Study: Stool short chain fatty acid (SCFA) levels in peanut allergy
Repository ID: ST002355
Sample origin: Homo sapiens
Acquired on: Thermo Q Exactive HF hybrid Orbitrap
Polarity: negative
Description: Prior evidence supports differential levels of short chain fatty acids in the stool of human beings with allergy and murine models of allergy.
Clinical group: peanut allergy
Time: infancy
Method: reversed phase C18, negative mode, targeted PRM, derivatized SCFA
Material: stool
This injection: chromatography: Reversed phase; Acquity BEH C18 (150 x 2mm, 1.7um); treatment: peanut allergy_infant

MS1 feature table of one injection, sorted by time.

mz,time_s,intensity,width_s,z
373.0040,312,1.2e4,3,-
409.0102,312,1.2e4,3,-
352.9746,312,1.1e4,2,-
492.9792,312,9.6e3,3,-
356.9712,312,8.2e3,1,-
255.0332,312,7.6e3,31,-
343.0049,312,6.8e3,3,-
450.9953,312,3.1e4,4,-
371.0116,312,2.5e4,3,-
375.0925,312,2.2e4,4,-
452.9923,312,1.6e4,2,-
384.0324,312,1.6e4,3,-
406.0149,312,1.5e4,4,-
353.0482,312,9.9e3,3,-
444.9988,312,9.4e3,4,-
422.9629,312,8.8e3,2,-
364.9724,312,2.6e4,5,-
430.9910,312,2.6e4,4,-
387.9438,312,2.4e4,5,-
406.0059,312,2.1e4,4,-
357.0141,312,1.9e4,4,-
438.9990,312,1.7e4,3,-
404.0068,312,1.7e4,3,-
378.9960,312,1.6e4,5,-
166.9259,312,1.4e4,13,-
447.0354,312,1.4e4,4,-
459.9728,312,1.3e4,3,-
380.9931,312,1.2e4,4,-
235.8614,312,1.2e4,2,-
425.0534,312,1.2e4,2,-
353.1104,312,1.0e4,3,-
325.8623,312,9.9e3,32,-
429.0429,312,3.0e4,4,-
247.0837,312,2.7e4,4,-
249.0995,312,2.6e4,4,-
327.0716,312,2.1e4,4,-
369.9982,312,2.1e4,4,-
454.0254,312,1.4e4,3,-
359.0112,312,1.2e4,3,-
467.9569,312,1.1e4,3,-
363.0420,312,1.0e4,3,-
400.0503,312,1.0e4,4,-
497.1292,312,9.8e3,3,-
239.1229,312,9.6e3,6,-
394.0334,312,7.9e3,1,-
261.9499,312,7.0e3,3,-
194.9264,312,6.6e3,2,-
419.0048,312,6.4e3,1,-
459.9637,312,5.9e3,1,-
451.0156,313,2.3e4,4,-
171.0192,313,1.5e4,8,-
434.9868,313,1.4e4,4,-
262.0712,313,1.3e4,3,-
371.9963,313,1.0e4,4,-
415.1238,313,1.0e4,4,-
462.0279,313,2.0e4,4,-
389.9409,313,1.7e4,5,-
261.0631,313,1.7e4,4,-
160.9129,313,8.3e3,7,-
168.9231,313,7.3e3,8,-
229.1078,313,6.0e3,3,-
180.9297,313,1.0e4,3,-
264.9285,313,1.0e4,31,-
244.9854,313,8.9e3,11,-
257.1031,313,8.7e3,5,-
237.9243,313,8.5e3,22,-
196.9213,313,8.3e3,28,-
295.8818,313,7.3e3,29,-
225.0015,313,6.3e3,3,-
361.9806,314,2.5e4,5,-
352.8726,314,1.2e4,17,-
182.9210,314,1.0e4,10,-
283.9470,314,8.2e3,11,-
153.9323,314,6.9e3,3,-
268.1131,314,1.8e4,3,-
328.0900,314,1.3e4,3,-
235.8616,314,1.1e4,4,-
301.0711,314,9.2e3,3,-
204.8924,314,9.1e3,29,-
379.9220,314,7.3e3,2,-
201.9056,314,6.3e3,1,-
383.8516,314,8.4e3,16,-
292.9868,314,1.0e4,30,-
166.9070,314,6.4e3,3,-
282.9365,315,9.1e3,28,-
269.9062,315,5.9e3,2,-
180.9229,315,1.5e4,18,-
363.8698,315,9.4e3,29,-
198.8847,315,6.9e3,2,-
388.8741,315,6.4e3,2,-
377.8578,315,6.1e3,5,-
263.8894,315,6.1e3,2,-
234.7613,316,2.1e4,29,-
322.9044,316,1.2e4,30,-
236.7588,316,8.7e3,20,-
350.8586,316,8.0e3,30,-
232.7638,316,2.9e4,30,-
230.7661,316,2.2e4,30,-
317.8923,316,7.3e3,6,-
268.9208,316,6.1e3,4,-
